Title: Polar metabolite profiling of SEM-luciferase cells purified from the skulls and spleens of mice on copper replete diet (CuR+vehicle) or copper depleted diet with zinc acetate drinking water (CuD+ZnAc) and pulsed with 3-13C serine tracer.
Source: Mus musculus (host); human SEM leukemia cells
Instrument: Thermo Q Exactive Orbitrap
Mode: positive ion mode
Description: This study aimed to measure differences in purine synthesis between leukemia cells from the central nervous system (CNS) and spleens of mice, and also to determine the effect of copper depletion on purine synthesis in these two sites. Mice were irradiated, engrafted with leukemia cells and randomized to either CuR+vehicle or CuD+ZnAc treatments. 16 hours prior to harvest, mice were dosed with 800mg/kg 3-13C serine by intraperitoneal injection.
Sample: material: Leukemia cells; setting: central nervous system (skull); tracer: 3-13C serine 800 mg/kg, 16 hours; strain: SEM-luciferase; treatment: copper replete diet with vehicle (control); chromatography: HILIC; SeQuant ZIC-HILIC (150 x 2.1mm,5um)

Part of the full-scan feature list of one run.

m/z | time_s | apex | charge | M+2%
512.382 | 116 | 5.1e5 | - | -
332.317 | 116 | 5.0e5 | - | -
304.288 | 116 | 4.1e5 | - | -
240.191 | 116 | 4.0e5 | - | -
426.247 | 116 | 4.0e5 | - | -
556.408 | 116 | 3.9e5 | - | -
343.171 | 116 | 3.8e5 | - | -
485.413 | 116 | 3.3e5 | - | -
293.186 | 116 | 3.2e5 | - | -
497.313 | 118 | 1.1e6 | - | -
309.215 | 118 | 9.9e5 | - | -
740.431 | 118 | 9.4e5 | 1 | -
377.214 | 118 | 9.2e5 | - | -
401.240 | 118 | 8.8e5 | - | -
443.246 | 118 | 7.4e5 | - | -
482.295 | 118 | 7.0e5 | - | -
466.300 | 118 | 6.5e5 | - | -
780.427 | 118 | 6.1e5 | - | -
794.536 | 118 | 5.8e5 | - | -
892.949 | 118 | 5.2e5 | - | -
518.287 | 118 | 5.2e5 | - | -
546.320 | 118 | 5.2e5 | - | -
328.991 | 118 | 4.9e5 | - | -
465.256 | 118 | 4.4e5 | - | -
584.322 | 118 | 4.3e5 | - | -
384.276 | 118 | 4.0e5 | - | -
344.227 | 118 | 3.9e5 | - | -
119.085 | 118 | 3.8e5 | - | -
382.276 | 118 | 3.7e5 | - | -
424.319 | 118 | 3.7e5 | - | -
445.262 | 118 | 3.6e5 | - | -
460.243 | 118 | 3.3e5 | - | -
317.266 | 118 | 3.3e5 | - | -
421.236 | 119 | 6.8e5 | - | -
321.228 | 119 | 5.4e5 | - | -
322.281 | 119 | 4.7e5 | - | -
332.135 | 119 | 4.5e5 | - | -
578.340 | 119 | 4.5e5 | - | -
562.309 | 119 | 4.4e5 | - | -
784.459 | 119 | 4.3e5 | - | -
399.726 | 119 | 3.8e5 | - | -
415.189 | 119 | 3.8e5 | - | -
277.191 | 119 | 3.8e5 | - | -
388.192 | 119 | 3.4e5 | - | -
824.453 | 119 | 2.8e5 | - | -
272.178 | 119 | 2.6e5 | - | -
357.219 | 120 | 1.1e6 | 2 | -
191.106 | 120 | 6.1e5 | - | -
355.997 | 120 | 4.9e5 | - | -
606.333 | 120 | 4.8e5 | - | -
534.314 | 120 | 4.3e5 | - | -
258.199 | 120 | 4.0e5 | - | -
360.164 | 121 | 1.1e6 | - | -
423.252 | 121 | 4.9e5 | - | -
379.731 | 121 | 4.4e5 | - | -
360.191 | 121 | 3.8e5 | - | -
446.270 | 121 | 3.8e5 | - | -
588.324 | 122 | 6.4e5 | - | -
250.057 | 122 | 5.8e5 | - | -
813.649 | 122 | 5.6e5 | - | -
355.203 | 122 | 5.0e5 | - | -
399.336 | 122 | 4.9e5 | - | -
592.355 | 122 | 4.7e5 | - | -
654.383 | 122 | 4.7e5 | - | -
517.088 | 122 | 4.5e5 | - | -
490.292 | 122 | 4.1e5 | - | -
316.198 | 122 | 3.8e5 | - | -
256.221 | 122 | 3.4e5 | - | -
456.378 | 122 | 3.4e5 | - | -
494.294 | 122 | 3.3e5 | - | -
245.168 | 122 | 3.2e5 | - | -
227.161 | 122 | 3.2e5 | - | -
180.174 | 123 | 1.0e6 | - | -
544.302 | 123 | 8.9e5 | - | -
209.152 | 123 | 7.8e5 | - | -
398.304 | 123 | 7.3e5 | - | -
548.329 | 123 | 5.7e5 | - | -
315.111 | 123 | 5.4e5 | - | -
676.378 | 123 | 3.1e5 | - | -
191.142 | 123 | 3.0e5 | - | -
208.168 | 125 | 6.6e5 | - | -
163.147 | 125 | 5.7e5 | - | -
295.200 | 125 | 4.3e5 | - | -
348.706 | 125 | 4.1e5 | - | -
377.715 | 125 | 3.6e5 | - | -
191.163 | 125 | 3.4e5 | - | -
328.096 | 125 | 3.4e5 | - | -
173.132 | 125 | 3.0e5 | - | -
163.075 | 126 | 8.7e5 | - | -
181.158 | 126 | 4.0e5 | - | -
540.296 | 126 | 3.3e5 | - | -
286.239 | 127 | 1.2e6 | - | -
275.223 | 127 | 9.6e5 | - | -
370.276 | 127 | 9.0e5 | - | -
368.260 | 127 | 7.4e5 | - | -
670.206 | 127 | 6.9e5 | - | -
250.172 | 127 | 5.7e5 | - | -
288.218 | 127 | 5.4e5 | - | -
478.283 | 127 | 4.7e5 | - | -
274.249 | 127 | 3.9e5 | - | -
286.191 | 127 | 3.9e5 | - | -
296.231 | 127 | 3.5e5 | - | -
240.155 | 127 | 3.5e5 | - | -
314.184 | 127 | 3.4e5 | - | -
252.151 | 127 | 3.3e5 | - | -
211.095 | 127 | 3.3e5 | - | -
301.273 | 127 | 3.2e5 | - | -
225.193 | 127 | 3.2e5 | - | -
324.203 | 127 | 3.2e5 | - | -
496.273 | 127 | 2.9e5 | - | -
167.106 | 127 | 2.8e5 | - | -
344.263 | 128 | 1.1e6 | - | -
118.065 | 128 | 6.1e5 | - | -
445.026 | 128 | 5.7e5 | - | -
371.307 | 128 | 5.1e5 | - | -
522.305 | 128 | 4.8e5 | - | -
373.295 | 128 | 4.6e5 | - | -
236.043 | 128 | 4.6e5 | - | -
415.231 | 128 | 4.4e5 | - | -
310.210 | 128 | 4.4e5 | - | -
545.306 | 128 | 3.2e5 | - | -
343.279 | 129 | 1.1e6 | - | -
371.208 | 129 | 9.5e5 | - | -
500.276 | 129 | 7.7e5 | - | -
237.165 | 129 | 6.6e5 | - | -
416.263 | 129 | 6.4e5 | - | -
192.137 | 129 | 6.2e5 | - | -
460.285 | 129 | 5.5e5 | - | -
504.307 | 129 | 5.3e5 | - | -
316.209 | 129 | 2.8e5 | - | -
216.193 | 130 | 1.1e6 | - | -
456.254 | 130 | 7.5e5 | - | -
216.156 | 130 | 7.1e5 | - | -
219.054 | 130 | 4.4e5 | - | -
411.200 | 130 | 4.3e5 | - | -
163.132 | 131 | 8.3e5 | - | -
372.240 | 131 | 7.1e5 | - | -
265.157 | 131 | 5.8e5 | - | -
242.170 | 131 | 5.8e5 | - | -
120.080 | 131 | 5.6e5 | - | -
402.211 | 131 | 5.2e5 | - | -
258.162 | 131 | 5.2e5 | - | -
224.025 | 131 | 5.1e5 | - | -
316.234 | 131 | 4.9e5 | - | -
303.216 | 131 | 4.5e5 | - | -
261.209 | 131 | 4.3e5 | - | -
243.201 | 131 | 3.8e5 | - | -
109.101 | 131 | 3.2e5 | - | -
828.520 | 131 | 2.5e5 | - | -
328.219 | 133 | 1.1e6 | - | -
847.223 | 133 | 1.1e6 | 1 | -
384.203 | 133 | 9.1e5 | - | -
193.143 | 133 | 7.7e5 | - | -
146.117 | 133 | 6.7e5 | - | -
412.232 | 133 | 5.6e5 | - | -
367.177 | 133 | 4.4e5 | - | -
195.137 | 133 | 3.5e5 | - | -
87.175 | 133 | 3.5e5 | - | -
310.099 | 133 | 3.4e5 | - | -
255.200 | 133 | 2.9e5 | - | -
431.011 | 134 | 8.7e5 | - | -
666.235 | 134 | 5.6e5 | - | -
123.080 | 134 | 5.3e5 | - | -
228.155 | 134 | 4.1e5 | - | -
533.067 | 134 | 3.9e5 | - | -
135.101 | 134 | 3.6e5 | - | -
297.123 | 134 | 2.7e5 | - | -
239.134 | 134 | 2.6e5 | - | -
117.102 | 134 | 2.1e5 | - | -
140.081 | 135 | 7.4e5 | - | -
239.061 | 135 | 7.2e5 | - | -
226.077 | 135 | 5.3e5 | - | -
136.086 | 135 | 5.2e5 | - | -
164.073 | 135 | 5.0e5 | - | -
179.092 | 135 | 3.6e5 | - | -
165.113 | 135 | 2.8e5 | - | -
202.143 | 135 | 2.6e5 | - | -
97.076 | 136 | 6.1e5 | - | -
325.957 | 136 | 3.1e5 | - | -
274.266 | 138 | 6.3e5 | - | -
156.138 | 138 | 5.5e5 | - | -
202.085 | 138 | 4.6e5 | - | -
184.132 | 138 | 3.3e5 | - | -
725.525 | 138 | 3.2e5 | - | -
137.059 | 138 | 3.2e5 | - | -
208.014 | 139 | 6.4e5 | - | -
219.110 | 139 | 5.9e5 | - | -
252.072 | 139 | 5.5e5 | - | -
174.148 | 139 | 5.4e5 | - | -
188.175 | 139 | 4.7e5 | - | -
314.169 | 139 | 3.8e5 | - | -
332.229 | 139 | 3.6e5 | - | -
247.160 | 139 | 2.5e5 | - | -
795.540 | 139 | 2.4e5 | - | -
153.090 | 139 | 2.1e5 | - | -
104.107 | 141 | 4.2e5 | - | -
136.075 | 141 | 3.1e5 | - | -
812.511 | 141 | 2.6e5 | - | -
120.065 | 141 | 2.2e5 | - | -
87.062 | 141 | 2.1e5 | - | -
234.072 | 141 | 2.0e5 | - | -
308.941 | 142 | 5.2e5 | - | -
156.080 | 142 | 4.4e5 | - | -
133.085 | 142 | 2.9e5 | - | -
154.097 | 143 | 4.5e5 | - | -
428.359 | 143 | 4.4e5 | - | -
177.111 | 143 | 3.9e5 | - | -
300.278 | 143 | 3.0e5 | - | -
212.147 | 144 | 6.2e5 | - | -
771.576 | 144 | 3.0e5 | - | -
184.169 | 144 | 2.2e5 | - | -
306.252 | 144 | 2.2e5 | - | -
217.101 | 145 | 4.6e5 | - | -
227.172 | 145 | 3.7e5 | - | -
294.106 | 145 | 2.5e5 | - | -
284.924 | 146 | 8.2e5 | - | -
514.898 | 146 | 5.2e5 | - | -
119.089 | 146 | 4.5e5 | - | -
90.091 | 146 | 4.2e5 | - | -
176.139 | 146 | 3.2e5 | - | -
87.175 | 146 | 3.2e5 | - | -
665.430 | 146 | 3.1e5 | - | -
443.279 | 146 | 2.9e5 | - | -
461.332 | 146 | 2.6e5 | - | -
272.178 | 146 | 2.5e5 | - | -
240.191 | 146 | 2.5e5 | - | -
771.538 | 146 | 2.4e5 | - | -
309.975 | 146 | 2.2e5 | - | -
78.174 | 146 | 2.1e5 | - | -
167.081 | 148 | 9.5e5 | - | -
819.610 | 148 | 2.8e5 | - | -
413.370 | 148 | 2.5e5 | - | -
752.485 | 148 | 2.3e5 | - | -
246.237 | 149 | 7.8e5 | - | -
152.070 | 149 | 3.2e5 | - | -
558.165 | 149 | 2.8e5 | - | -
233.181 | 149 | 2.7e5 | - | -
572.402 | 149 | 2.7e5 | - | -
313.131 | 149 | 2.6e5 | - | -
614.449 | 149 | 2.4e5 | - | -
798.508 | 149 | 2.3e5 | - | -
87.063 | 149 | 2.3e5 | - | -
475.045 | 150 | 5.4e5 | - | -
142.122 | 150 | 4.6e5 | - | -
182.092 | 150 | 3.3e5 | - | -
775.572 | 150 | 2.8e5 | - | -
506.224 | 150 | 2.8e5 | - | -
172.096 | 150 | 2.6e5 | - | -
370.312 | 150 | 2.4e5 | - | -
230.243 | 150 | 2.4e5 | - | -
243.128 | 150 | 2.4e5 | - | -
842.605 | 150 | 2.2e5 | - | -
352.143 | 150 | 2.1e5 | - | -
104.070 | 151 | 4.3e5 | - | -
188.127 | 151 | 4.1e5 | - | -
512.382 | 151 | 2.5e5 | - | -
299.150 | 151 | 2.3e5 | - | -
282.269 | 151 | 2.1e5 | - | -
89.059 | 152 | 3.8e5 | - | -
173.078 | 152 | 3.6e5 | - | -
369.219 | 152 | 3.0e5 | - | -
793.525 | 152 | 1.9e5 | - | -
168.122 | 153 | 1.0e6 | - | -
170.117 | 153 | 9.9e5 | - | -
196.153 | 153 | 5.0e5 | - | -
103.131 | 153 | 2.4e5 | - | -
158.117 | 153 | 2.3e5 | - | -
218.208 | 154 | 4.1e5 | - | -
206.137 | 154 | 2.6e5 | - | -
254.205 | 154 | 2.0e5 | - | -
298.085 | 156 | 1.0e6 | - | -
253.122 | 156 | 5.5e5 | - | -
298.174 | 156 | 3.7e5 | - | -
158.096 | 156 | 3.1e5 | - | -
514.289 | 156 | 2.6e5 | - | -
773.556 | 156 | 2.5e5 | - | -
300.205 | 156 | 2.3e5 | - | -
272.214 | 156 | 2.2e5 | - | -
270.147 | 157 | 2.8e5 | - | -
100.075 | 159 | 3.7e5 | - | -
303.235 | 159 | 2.3e5 | - | -
203.061 | 159 | 2.2e5 | - | -
222.110 | 159 | 2.1e5 | - | -
208.152 | 160 | 5.4e5 | - | -
280.153 | 160 | 1.8e5 | - | -
504.857 | 161 | 4.4e5 | - | -
219.054 | 161 | 2.5e5 | - | -
372.240 | 161 | 2.1e5 | - | -
337.315 | 161 | 1.9e5 | - | -
472.310 | 162 | 2.5e5 | - | -
158.117 | 162 | 2.4e5 | - | -
186.148 | 162 | 2.3e5 | - | -
184.169 | 162 | 2.1e5 | - | -
134.081 | 164 | 3.4e5 | - | -
155.081 | 164 | 2.8e5 | - | -
288.218 | 165 | 2.5e5 | - | -
290.259 | 165 | 2.2e5 | - | -
213.166 | 165 | 1.9e5 | - | -
488.859 | 167 | 5.5e5 | - | -
247.167 | 167 | 5.1e5 | - | -
194.117 | 167 | 2.6e5 | - | -
122.071 | 168 | 7.0e5 | - | -
140.081 | 168 | 6.8e5 | - | -
136.086 | 168 | 5.1e5 | - | -
207.015 | 168 | 3.9e5 | - | -
154.049 | 168 | 3.5e5 | - | -
163.097 | 168 | 3.2e5 | - | -
215.136 | 168 | 3.1e5 | - | -
162.058 | 168 | 2.6e5 | - | -
458.281 | 168 | 2.5e5 | - | -
413.371 | 168 | 2.4e5 | - | -
112.075 | 168 | 2.4e5 | - | -
117.102 | 168 | 2.2e5 | - | -
184.132 | 168 | 2.0e5 | - | -
170.092 | 169 | 1.2e6 | - | -
171.112 | 169 | 9.8e5 | - | -
900.831 | 169 | 9.7e5 | 1 | 38
910.821 | 169 | 8.0e5 | 1 | -
498.849 | 169 | 7.4e5 | - | -
905.866 | 169 | 6.5e5 | 1 | 44
102.054 | 169 | 5.0e5 | - | -
304.200 | 169 | 4.9e5 | - | -
254.153 | 169 | 3.9e5 | - | -
456.891 | 169 | 3.9e5 | - | -
884.833 | 169 | 3.8e5 | - | -
244.148 | 169 | 3.4e5 | - | -
239.134 | 169 | 3.4e5 | - | -
353.308 | 169 | 3.4e5 | - | -
358.351 | 169 | 3.2e5 | - | -
204.121 | 169 | 3.1e5 | - | -
87.623 | 169 | 2.8e5 | - | -
87.175 | 169 | 2.6e5 | - | -
148.042 | 169 | 2.6e5 | - | -
794.537 | 169 | 2.5e5 | - | -
384.291 | 169 | 2.4e5 | - | -
126.054 | 169 | 2.4e5 | - | -
438.195 | 169 | 2.4e5 | - | -
422.955 | 169 | 2.4e5 | - | -
89.841 | 169 | 2.3e5 | - | -
704.488 | 169 | 2.3e5 | - | -
305.145 | 169 | 2.3e5 | - | -
156.101 | 169 | 2.3e5 | - | -
90.177 | 169 | 2.2e5 | - | -
267.187 | 169 | 1.8e5 | - | -
153.065 | 170 | 1.0e6 | - | -
97.076 | 170 | 6.9e5 | - | -
209.100 | 170 | 6.6e5 | - | -
486.975 | 170 | 5.8e5 | - | -
154.097 | 170 | 5.7e5 | - | -
894.823 | 170 | 5.3e5 | - | -
229.150 | 170 | 4.5e5 | - | -
484.871 | 170 | 3.7e5 | - | -
188.091 | 170 | 2.7e5 | - | -
190.107 | 170 | 2.6e5 | - | -
518.223 | 170 | 2.4e5 | - | -
126.066 | 170 | 2.2e5 | - | -
743.507 | 170 | 2.0e5 | - | -
127.086 | 170 | 2.0e5 | - | -
250.087 | 172 | 5.7e5 | - | -
114.127 | 172 | 3.5e5 | - | -
523.921 | 172 | 3.3e5 | - | -
74.060 | 172 | 2.9e5 | - | -
193.001 | 172 | 2.8e5 | - | -
868.858 | 173 | 1.2e6 | 1 | 43
85.076 | 173 | 9.8e5 | - | -
160.132 | 173 | 9.2e5 | - | -
192.086 | 173 | 5.1e5 | - | -
814.656 | 173 | 2.5e5 | - | -
247.160 | 173 | 2.5e5 | - | -
396.177 | 173 | 2.1e5 | - | -
254.205 | 173 | 2.1e5 | - | -
261.123 | 174 | 4.9e5 | - | -
166.097 | 174 | 3.6e5 | - | -
259.121 | 174 | 3.3e5 | - | -
441.921 | 174 | 3.2e5 | - | -
163.132 | 174 | 1.4e5 | - | -
233.147 | 175 | 4.6e5 | - | -
231.079 | 176 | 4.8e5 | - | -
144.101 | 176 | 2.7e5 | - | -
506.224 | 176 | 2.6e5 | - | -
449.942 | 177 | 8.2e5 | 1 | -
85.028 | 177 | 4.8e5 | - | -
411.922 | 177 | 4.4e5 | - | -
852.860 | 177 | 3.4e5 | - | -
227.099 | 177 | 2.5e5 | - | -
136.075 | 177 | 2.3e5 | - | -
445.701 | 177 | 2.3e5 | - | -
258.072 | 177 | 2.0e5 | - | -
147.076 | 178 | 9.4e5 | - | -
750.375 | 178 | 4.7e5 | 1 | -
173.080 | 178 | 3.7e5 | - | -
428.926 | 178 | 3.7e5 | - | -
239.061 | 178 | 2.9e5 | - | -
196.125 | 178 | 2.5e5 | - | -
242.109 | 178 | 2.4e5 | - | -
111.493 | 178 | 2.4e5 | - | -
446.202 | 178 | 2.2e5 | - | -
173.132 | 178 | 1.8e5 | - | -
121.039 | 180 | 6.2e5 | - | -
217.101 | 180 | 4.6e5 | - | -
